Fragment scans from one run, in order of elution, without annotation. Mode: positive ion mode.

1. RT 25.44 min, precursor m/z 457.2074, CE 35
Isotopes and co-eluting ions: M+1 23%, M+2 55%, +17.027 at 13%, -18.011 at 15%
**W [0-4%]** 135.1419	403.1957	437.2870
**M [4-15%]** 173.2054	249.1116	421.0700
**S [15-50%]** 191.1628	438.2937
**VS [50-100%]** 209.1094	439.1107

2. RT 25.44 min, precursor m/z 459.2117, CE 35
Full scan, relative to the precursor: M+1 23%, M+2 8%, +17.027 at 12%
**M [4-15%]** 173.1874	193.1153	330.1199	423.2451	440.1617
**S [15-50%]** 191.2205	209.0992	439.0770
**VS [50-100%]** 211.0742	440.9782

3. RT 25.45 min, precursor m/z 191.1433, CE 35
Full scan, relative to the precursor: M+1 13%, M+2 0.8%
**M [4-15%]** 107.0726	123.1161	131.0996	133.0944
**S [15-50%]** 109.1267	121.1087	135.0561	147.1227	149.1232
**VS [50-100%]** 173.1585

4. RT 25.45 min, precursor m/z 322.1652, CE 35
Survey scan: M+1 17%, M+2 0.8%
**M [4-15%]** 130.1361	147.1155	196.0134	286.2540
**S [15-50%]** 148.0722	228.0392	276.1484
**VS [50-100%]** 175.1579	214.1240	304.1195

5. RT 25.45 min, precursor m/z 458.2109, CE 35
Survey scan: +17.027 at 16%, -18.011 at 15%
**M [4-15%]** 297.2286	396.1954	420.2433	422.1245	438.1624	449.2092
**S [15-50%]** 209.0502	210.0880	439.4983
**VS [50-100%]** 440.2614

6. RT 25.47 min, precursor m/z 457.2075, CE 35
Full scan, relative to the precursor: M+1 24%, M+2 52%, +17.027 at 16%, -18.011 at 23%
**W [0-4%]** 135.1498	420.3504
**M [4-15%]** 173.1547	403.2509	421.1409
**S [15-50%]** 191.1303	248.9940
**VS [50-100%]** 209.0743	438.8061

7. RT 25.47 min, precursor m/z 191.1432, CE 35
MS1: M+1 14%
**M [4-15%]** 107.1041	123.0632	131.1060	133.1574	135.1216	149.0990
**S [15-50%]** 109.0675	121.1612	147.1156
**VS [50-100%]** 173.1617

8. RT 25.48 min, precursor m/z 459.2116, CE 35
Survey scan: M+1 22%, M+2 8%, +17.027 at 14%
**M [4-15%]** 449.9456
**S [15-50%]** 191.1205	193.1998	209.1147	330.1501	423.0043	439.0165	440.4128
**VS [50-100%]** 211.1650	441.1797

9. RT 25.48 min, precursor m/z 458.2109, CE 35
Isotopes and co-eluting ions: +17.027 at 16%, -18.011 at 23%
**M [4-15%]** 191.1634	208.9942	311.2189	421.8239	448.2266	449.2224
**S [15-50%]** 192.1814	210.0879	438.2046
**VS [50-100%]** 440.0375

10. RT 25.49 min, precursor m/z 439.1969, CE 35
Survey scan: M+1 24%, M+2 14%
**M [4-15%]** 197.1390	239.2062
**S [15-50%]** 215.1568	233.1617	257.2269	281.1301	299.1501	385.1559
**VS [50-100%]** 403.0508	421.0057

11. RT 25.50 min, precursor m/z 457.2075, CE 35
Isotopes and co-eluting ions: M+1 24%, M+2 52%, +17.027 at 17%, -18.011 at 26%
**M [4-15%]** 173.1352	403.1632	420.9774	437.4661
**S [15-50%]** 191.1464	209.0460	248.9354
**VS [50-100%]** 438.7694

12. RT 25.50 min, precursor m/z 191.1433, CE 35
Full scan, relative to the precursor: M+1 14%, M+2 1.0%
**M [4-15%]** 107.0375	123.1257	131.0720	133.1530	149.1163
**S [15-50%]** 109.0552	121.1070	135.1135	147.1535
**VS [50-100%]** 173.1285

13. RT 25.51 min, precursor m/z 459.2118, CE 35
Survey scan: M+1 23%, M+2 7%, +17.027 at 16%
**M [4-15%]** 173.1360	330.1719	422.9622	449.8846
**S [15-50%]** 191.1167	209.1660	439.1596	440.3911
**VS [50-100%]** 211.1324	441.0946

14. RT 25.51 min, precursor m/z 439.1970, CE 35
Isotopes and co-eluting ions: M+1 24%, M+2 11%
**M [4-15%]** 197.1438	233.0524	239.2258
**S [15-50%]** 215.1699	257.0848	281.2096	299.2142	385.1776
**VS [50-100%]** 403.1228	420.9894

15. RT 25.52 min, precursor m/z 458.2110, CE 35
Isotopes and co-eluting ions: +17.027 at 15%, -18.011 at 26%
**M [4-15%]** 191.0458	209.1374	210.0841	310.9853	412.2902	422.1240	430.3026	438.3082	439.5112
**VS [50-100%]** 440.1598

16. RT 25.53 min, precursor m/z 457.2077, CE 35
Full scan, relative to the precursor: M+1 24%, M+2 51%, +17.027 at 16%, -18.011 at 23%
**W [0-4%]** 231.0428
**M [4-15%]** 403.0325	420.4538	421.1001	437.4943
**S [15-50%]** 191.0814	209.0781	248.9833
**VS [50-100%]** 438.8250

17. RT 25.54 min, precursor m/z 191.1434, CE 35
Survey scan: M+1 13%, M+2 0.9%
**M [4-15%]** 107.0547	123.0615	131.0761	133.1306
**S [15-50%]** 109.0647	121.1070	135.0276	147.1731	149.1790
**VS [50-100%]** 173.1569

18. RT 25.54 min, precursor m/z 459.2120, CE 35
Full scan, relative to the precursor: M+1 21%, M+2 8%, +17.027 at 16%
**M [4-15%]** 209.1702	422.2799	449.9553
**S [15-50%]** 193.1976	423.1275
**VS [50-100%]** 191.1310	211.1000	438.9679	440.6900	441.3571

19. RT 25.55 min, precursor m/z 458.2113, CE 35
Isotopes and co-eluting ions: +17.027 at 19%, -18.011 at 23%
**M [4-15%]** 191.0869	192.2345	209.2122	210.1408	412.1963	438.3544	441.3056	449.2886
**S [15-50%]** 422.2353
**VS [50-100%]** 440.0784

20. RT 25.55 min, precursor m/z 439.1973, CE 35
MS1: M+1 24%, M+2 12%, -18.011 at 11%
**M [4-15%]** 233.0300	239.1768
**S [15-50%]** 215.1269	241.2138	257.0929	281.2346	299.1334	385.1383
**VS [50-100%]** 403.0784	421.0450

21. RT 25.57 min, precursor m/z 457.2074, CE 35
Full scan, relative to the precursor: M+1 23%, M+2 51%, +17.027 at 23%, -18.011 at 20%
**M [4-15%]** 173.1500	403.0920	415.2049
**S [15-50%]** 248.9435	421.0013	437.4628	438.3371
**VS [50-100%]** 191.1383	209.0419	438.9858

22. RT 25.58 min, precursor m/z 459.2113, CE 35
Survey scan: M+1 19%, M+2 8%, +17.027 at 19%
**M [4-15%]** 193.1936	209.1579	297.2438	417.2479	423.1943	438.9825	450.0992
**S [15-50%]** 191.2379
**VS [50-100%]** 211.1158	441.0661

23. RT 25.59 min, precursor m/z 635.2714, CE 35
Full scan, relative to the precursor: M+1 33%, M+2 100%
**W [0-4%]** 615.1632
**M [4-15%]** 472.1953	480.2168	498.2001	589.2308
**S [15-50%]** 607.1998
**VS [50-100%]** 617.2059

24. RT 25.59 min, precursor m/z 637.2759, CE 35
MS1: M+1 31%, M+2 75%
**W [0-4%]** 616.7315
**M [4-15%]** 474.2318	482.1370	500.2268	591.3005	608.4319	617.3352
**S [15-50%]** 609.2240	618.4386
**VS [50-100%]** 619.2314

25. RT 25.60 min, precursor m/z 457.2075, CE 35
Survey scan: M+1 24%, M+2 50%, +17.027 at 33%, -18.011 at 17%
**M [4-15%]** 249.0962	317.2365	402.9716	440.1822
**S [15-50%]** 421.0690	437.3809	438.1814
**VS [50-100%]** 191.1404	209.0475	438.9851

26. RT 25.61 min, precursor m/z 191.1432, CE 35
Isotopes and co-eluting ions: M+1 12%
**M [4-15%]** 107.1000	123.0582	131.1704	133.0894
**S [15-50%]** 109.1431	121.1228	135.0764	147.1675	149.1089
**VS [50-100%]** 173.1508

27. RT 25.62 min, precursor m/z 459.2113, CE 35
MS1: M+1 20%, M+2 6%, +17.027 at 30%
**W [0-4%]** 449.7135	450.3290
**M [4-15%]** 191.1675	193.2266	209.1804	415.1522	422.9838	439.2355
**S [15-50%]** 211.0415
**VS [50-100%]** 441.0938

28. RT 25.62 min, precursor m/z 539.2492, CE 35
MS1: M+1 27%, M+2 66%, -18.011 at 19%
**M [4-15%]** 179.0974	233.1387
**S [15-50%]** 189.2112	481.1979	521.2324
**VS [50-100%]** 197.1000	207.1512	273.1721	291.1943	455.1676

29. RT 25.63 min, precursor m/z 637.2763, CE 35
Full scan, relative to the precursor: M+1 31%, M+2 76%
**W [0-4%]** 470.2507
**M [4-15%]** 474.3474	482.3057	500.2755	591.3249	608.3940
**S [15-50%]** 609.2879	617.2737	618.4594
**VS [50-100%]** 619.2501

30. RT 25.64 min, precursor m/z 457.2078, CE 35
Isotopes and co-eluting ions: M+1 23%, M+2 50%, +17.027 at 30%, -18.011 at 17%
**M [4-15%]** 248.9427	403.1751
**S [15-50%]** 317.1025	421.1758	437.3602	440.1563
**VS [50-100%]** 191.0730	209.0871	438.3616	439.0806

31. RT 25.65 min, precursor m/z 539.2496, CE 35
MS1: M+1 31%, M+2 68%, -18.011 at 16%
**M [4-15%]** 179.1870	233.1707
**S [15-50%]** 189.1542	481.2101	521.3085
**VS [50-100%]** 197.1564	207.2467	273.2595	291.1144	455.3221

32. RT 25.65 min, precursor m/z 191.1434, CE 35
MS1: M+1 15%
**M [4-15%]** 123.0880	131.1542	133.1135	163.1078
**S [15-50%]** 109.0567	121.0742	135.0292	147.1206	149.1017
**VS [50-100%]** 173.1481

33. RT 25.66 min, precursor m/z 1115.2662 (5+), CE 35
**S [15-50%]** 1081.8262	1327.6547	1330.3871	1331.5111	1352.1936	1357.1516	1364.8700	1365.9308	1369.1729
**VS [50-100%]** 1353.0399

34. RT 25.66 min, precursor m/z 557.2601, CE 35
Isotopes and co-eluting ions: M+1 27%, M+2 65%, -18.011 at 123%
**M [4-15%]** 309.2476	394.2548	410.1825	513.2957	521.2272
**S [15-50%]** 291.0845	432.3093	434.2558
**VS [50-100%]** 420.2155	539.1732

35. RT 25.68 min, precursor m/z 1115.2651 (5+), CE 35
**S [15-50%]** 1279.8352	1328.5764	1330.9528	1349.2360	1351.6501	1354.3719	1365.6045	1369.3062
**VS [50-100%]** 1352.7445	1353.5735

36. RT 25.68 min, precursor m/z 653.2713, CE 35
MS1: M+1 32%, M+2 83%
**W [0-4%]** 633.2742
**M [4-15%]** 607.2714
**VS [50-100%]** 635.1328

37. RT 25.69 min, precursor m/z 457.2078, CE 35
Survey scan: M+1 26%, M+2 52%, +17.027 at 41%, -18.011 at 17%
**M [4-15%]** 163.1754	292.7979	299.2401	335.1641	403.0986
**S [15-50%]** 191.1397	209.1220	317.0338	421.0232
**VS [50-100%]** 439.0552

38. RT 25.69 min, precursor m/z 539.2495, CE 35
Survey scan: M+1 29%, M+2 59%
**M [4-15%]** 179.1157	495.1703
**S [15-50%]** 189.1518	481.2239	521.0861
**VS [50-100%]** 197.1202	207.1718	273.1644	291.1714	455.2599

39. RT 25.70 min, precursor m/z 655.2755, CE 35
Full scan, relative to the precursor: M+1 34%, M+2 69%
**M [4-15%]** 609.3510	635.2156
**S [15-50%]** 636.4449
**VS [50-100%]** 637.2241

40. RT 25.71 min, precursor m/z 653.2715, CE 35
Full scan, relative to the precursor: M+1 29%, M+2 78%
**W [0-4%]** 414.2095	625.2197
**M [4-15%]** 605.2753	606.4024	607.3373	608.2772
**S [15-50%]** 636.1968
**VS [50-100%]** 633.2286	634.4128	635.1954

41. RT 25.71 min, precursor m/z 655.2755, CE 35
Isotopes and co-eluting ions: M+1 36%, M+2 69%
**M [4-15%]** 609.2751	635.2402
**VS [50-100%]** 637.1345

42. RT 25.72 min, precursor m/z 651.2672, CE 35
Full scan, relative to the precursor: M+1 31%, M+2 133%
**W [0-4%]** 414.1969
**M [4-15%]** 605.2453
**VS [50-100%]** 633.2064

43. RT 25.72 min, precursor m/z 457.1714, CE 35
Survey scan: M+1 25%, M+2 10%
**M [4-15%]** 163.2055	299.1328	335.1599	403.0896	438.5287
**S [15-50%]** 191.0736	209.0135	317.1548	421.0326
**VS [50-100%]** 439.1436

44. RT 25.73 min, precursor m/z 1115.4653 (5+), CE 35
**S [15-50%]** 1279.2166	1357.0125	1364.4252	1365.3163	1368.5245
**VS [50-100%]** 1081.9331	1331.4399	1352.5558	1353.4685	1369.3719

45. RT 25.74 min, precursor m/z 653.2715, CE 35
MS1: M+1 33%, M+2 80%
**W [0-4%]** 414.3767	606.3810	608.2841
**M [4-15%]** 605.2289	607.3061
**S [15-50%]** 636.2532
**VS [50-100%]** 633.2299	634.4586	635.2813

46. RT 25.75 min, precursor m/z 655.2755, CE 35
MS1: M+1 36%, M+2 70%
**M [4-15%]** 609.2561	635.2520
**S [15-50%]** 636.4439
**VS [50-100%]** 637.2264

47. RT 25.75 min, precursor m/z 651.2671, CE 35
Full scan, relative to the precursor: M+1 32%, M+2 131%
**W [0-4%]** 414.2545
**M [4-15%]** 605.3146
**VS [50-100%]** 633.2165

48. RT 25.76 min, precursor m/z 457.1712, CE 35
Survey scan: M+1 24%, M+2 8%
**M [4-15%]** 163.1160	292.8749	299.1877	335.2053	403.0341
**S [15-50%]** 191.1195	209.0082	317.1722	421.2182
**VS [50-100%]** 439.0483

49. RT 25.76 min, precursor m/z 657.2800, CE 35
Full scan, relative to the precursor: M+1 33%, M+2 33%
**W [0-4%]** 629.2343	636.4075
**M [4-15%]** 611.2900	637.2247
**S [15-50%]** 638.4525
**VS [50-100%]** 639.2321

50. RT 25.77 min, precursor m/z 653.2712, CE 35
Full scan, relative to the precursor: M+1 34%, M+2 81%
**W [0-4%]** 414.1448	606.4307	625.2495
**M [4-15%]** 605.2717	607.3346	608.2348
**S [15-50%]** 634.4157	636.3006
**VS [50-100%]** 633.2543	635.1994

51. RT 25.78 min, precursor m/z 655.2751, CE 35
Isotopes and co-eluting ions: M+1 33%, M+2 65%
**W [0-4%]** 627.3931
**M [4-15%]** 609.2092	635.2832	636.4082
**VS [50-100%]** 637.2787

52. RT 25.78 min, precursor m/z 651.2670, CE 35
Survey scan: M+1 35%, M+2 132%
**W [0-4%]** 414.1532
**M [4-15%]** 605.3095
**VS [50-100%]** 633.2047

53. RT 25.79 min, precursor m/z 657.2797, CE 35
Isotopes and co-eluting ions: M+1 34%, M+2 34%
**W [0-4%]** 416.1957	629.1740
**M [4-15%]** 611.2156	637.2062
**S [15-50%]** 638.4209
**VS [50-100%]** 639.2706

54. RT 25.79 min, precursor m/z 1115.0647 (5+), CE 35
**S [15-50%]** 1081.3976	1279.1250	1328.0305	1330.8798	1332.5118	1348.4557	1356.4935	1364.5503	1365.4658
**VS [50-100%]** 1352.7660

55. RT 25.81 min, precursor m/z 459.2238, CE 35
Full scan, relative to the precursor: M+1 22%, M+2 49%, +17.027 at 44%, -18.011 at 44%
**M [4-15%]** 191.0041	209.1484
**S [15-50%]** 422.0833	423.0021	439.2225	440.1125
**VS [50-100%]** 175.1757	193.0951	211.0482	441.0370

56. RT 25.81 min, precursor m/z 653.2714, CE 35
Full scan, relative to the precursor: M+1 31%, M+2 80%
**W [0-4%]** 617.1489	625.2492
**M [4-15%]** 607.1573	633.2426
**S [15-50%]** 634.5635
**VS [50-100%]** 635.2186

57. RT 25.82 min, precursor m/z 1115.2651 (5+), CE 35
**S [15-50%]** 1323.7377	1328.4407	1331.2533	1356.6245	1368.2894	1369.1918
**VS [50-100%]** 1081.4167	1352.2838	1353.1125	1364.6906

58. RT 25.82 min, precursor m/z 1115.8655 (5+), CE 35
**S [15-50%]** 1081.9308	1086.4182	1328.9644	1331.6993	1365.3203	1366.1591	1368.8682	1369.7195
**VS [50-100%]** 1352.7214	1353.4996

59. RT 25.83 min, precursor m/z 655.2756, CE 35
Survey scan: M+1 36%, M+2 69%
**W [0-4%]** 619.3189
**M [4-15%]** 609.2954	627.2272	635.2160
**S [15-50%]** 636.3625
**VS [50-100%]** 637.1882

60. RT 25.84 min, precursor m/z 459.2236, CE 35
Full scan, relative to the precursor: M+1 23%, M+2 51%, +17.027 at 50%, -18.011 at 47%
**M [4-15%]** 133.0770	210.1560	422.1744	423.1444	439.3308
**S [15-50%]** 440.3127	441.1214
**VS [50-100%]** 175.1471	193.1490	211.1038

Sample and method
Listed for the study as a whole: Physcomitrium patens, blank sample
Instrument: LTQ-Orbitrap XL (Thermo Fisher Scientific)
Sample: strain: Gransden; organism: Physcomitrium patens; treatment: 18O treatment; tissue: gametophore
Study: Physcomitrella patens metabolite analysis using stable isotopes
